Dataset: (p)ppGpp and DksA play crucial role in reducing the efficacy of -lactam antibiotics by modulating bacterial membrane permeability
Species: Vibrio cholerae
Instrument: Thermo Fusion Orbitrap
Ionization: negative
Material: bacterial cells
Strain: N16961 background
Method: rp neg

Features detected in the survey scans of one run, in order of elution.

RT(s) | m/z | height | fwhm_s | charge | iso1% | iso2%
311 | 150.9828 | 1.4e4 | 43 | - | - | -
311 | 302.9911 | 4.1e3 | 12 | - | - | -
311 | 181.0716 | 3.7e3 | 12 | - | - | -
313 | 306.9377 | 1.6e4 | 168 | - | - | -
313 | 198.9364 | 5.0e3 | 113 | - | - | -
313 | 159.8785 | 4.7e3 | 14 | - | - | -
313 | 289.9344 | 4.6e3 | 44 | - | - | -
313 | 159.9818 | 4.2e3 | 21 | - | - | -
313 | 150.9467 | 2.5e3 | 18 | - | - | -
315 | 229.9373 | 4.8e3 | 112 | - | - | -
315 | 473.1003 | 4.2e3 | 9 | - | - | -
315 | 605.8885 | 3.7e3 | 27 | - | - | -
315 | 146.9320 | 3.3e3 | 39 | - | - | -
315 | 110.9756 | 3.1e3 | 18 | - | - | -
315 | 263.9556 | 2.9e3 | 9 | - | - | -
316 | 300.1931 | 2.1e4 | 5 | - | - | -
316 | 168.8362 | 1.6e4 | 124 | - | - | -
316 | 144.0665 | 1.3e4 | 420 | - | - | -
316 | 751.2137 | 1.3e4 | 5 | - | - | -
316 | 783.3168 | 9.8e3 | 14 | - | - | -
316 | 160.8436 | 5.4e3 | 110 | - | - | -
316 | 174.8289 | 5.2e3 | 30 | - | - | -
316 | 199.8050 | 4.6e3 | 7 | - | - | -
316 | 203.8864 | 3.4e3 | 14 | - | - | -
316 | 393.8941 | 3.2e3 | 9 | - | - | -
316 | 565.0485 | 2.8e3 | 9 | - | - | -
318 | 920.3751 | 2.8e4 | 5 | - | - | -
318 | 134.8647 | 2.2e4 | 170 | - | - | -
318 | 91.0116 | 1.3e4 | 46 | - | - | -
318 | 157.0505 | 1.0e4 | 278 | - | - | -
318 | 256.8221 | 4.1e3 | 12 | - | - | -
318 | 375.8440 | 3.4e3 | 71 | - | - | -
318 | 141.0187 | 3.3e3 | 28 | - | - | -
320 | 170.8332 | 2.2e4 | 319 | - | - | -
320 | 403.5559 | 9.3e3 | 18 | - | - | -
320 | 196.0108 | 7.4e3 | 20 | - | - | -
320 | 433.8368 | 3.6e3 | 11 | - | - | -
320 | 98.9557 | 3.4e3 | 43 | - | - | -
322 | 91.2349 | 7.7e3 | 30 | - | - | -
322 | 90.7729 | 6.7e3 | 80 | - | - | -
322 | 137.0355 | 6.6e3 | 71 | - | - | -
322 | 289.8857 | 6.1e3 | 227 | - | - | -
322 | 324.9428 | 6.0e3 | 43 | - | - | -
322 | 884.8564 | 5.1e3 | 12 | - | - | -
322 | 167.8366 | 4.3e3 | 78 | - | - | -
322 | 220.1469 | 3.2e3 | 20 | - | - | -
324 | 117.0191 | 3.2e4 | 27 | - | - | -
324 | 292.1305 | 8.1e3 | 13 | - | - | -
324 | 191.9309 | 3.9e3 | 23 | - | - | -
324 | 235.9087 | 3.5e3 | 41 | - | - | -
324 | 142.9750 | 2.8e3 | 16 | - | - | -
324 | 182.9001 | 2.6e3 | 14 | - | - | -
325 | 90.9954 | 1.0e4 | 12 | - | - | -
325 | 136.8629 | 1.0e4 | 12 | - | - | -
325 | 356.9199 | 3.5e3 | 9 | - | - | -
327 | 229.1558 | 2.7e4 | 5 | - | - | -
327 | 169.0869 | 3.7e3 | 14 | - | - | -
327 | 262.9119 | 3.2e3 | 11 | - | - | -
329 | 525.1281 | 5.9e3 | 18 | - | - | -
329 | 384.0423 | 5.4e3 | 21 | - | - | -
329 | 367.0520 | 4.1e3 | 18 | - | - | -
329 | 76.9878 | 4.0e3 | 18 | - | - | -
329 | 508.8768 | 4.0e3 | 41 | - | - | -
329 | 443.0898 | 3.3e3 | 11 | - | - | -
329 | 112.0038 | 2.9e3 | 18 | - | - | -
331 | 121.9439 | 2.0e4 | 110 | - | - | -
331 | 85.0293 | 3.2e3 | 16 | - | - | -
332 | 748.1952 | 2.4e4 | 7 | 1 | 39 | -
332 | 90.9930 | 1.7e4 | 18 | - | - | -
332 | 91.0144 | 1.3e4 | 9 | - | - | -
332 | 177.9569 | 1.3e4 | 223 | - | - | -
332 | 346.1621 | 1.2e4 | 11 | - | - | -
332 | 227.9668 | 4.2e3 | 67 | - | - | -
332 | 193.9519 | 4.1e3 | 53 | - | - | -
332 | 74.0245 | 3.1e3 | 14 | - | - | -
332 | 617.2237 | 3.1e3 | 57 | - | - | -
332 | 536.8843 | 2.9e3 | 14 | - | - | -
332 | 218.9345 | 2.4e3 | 16 | - | - | -
334 | 558.0549 | 2.4e4 | 5 | - | - | -
334 | 920.3748 | 1.4e4 | 11 | - | - | -
334 | 316.1515 | 9.2e3 | 18 | - | - | -
334 | 184.9502 | 5.2e3 | 18 | - | - | -
334 | 302.9911 | 4.9e3 | 34 | - | - | -
336 | 818.8354 | 2.0e4 | 11 | 2 | 93 | -
336 | 183.0299 | 1.7e4 | 5 | - | - | -
336 | 197.8522 | 6.4e3 | 103 | - | - | -
336 | 246.9654 | 3.3e3 | 11 | - | - | -
336 | 241.8994 | 3.0e3 | 18 | - | - | -
338 | 172.0073 | 1.3e4 | 11 | - | - | -
338 | 172.8301 | 1.1e4 | 119 | - | - | -
338 | 196.0049 | 9.6e3 | 11 | - | - | -
338 | 136.8629 | 8.3e3 | 20 | - | - | -
338 | 162.9398 | 4.9e3 | 122 | - | - | -
338 | 204.9246 | 4.8e3 | 18 | - | - | -
338 | 198.9227 | 4.1e3 | 34 | - | - | -
338 | 113.9260 | 3.5e3 | 12 | - | - | -
338 | 385.8738 | 3.1e3 | 37 | - | - | -
338 | 191.0197 | 3.0e3 | 12 | - | - | -
338 | 343.8674 | 2.7e3 | 14 | - | - | -
340 | 195.0411 | 8.4e3 | 11 | - | - | -
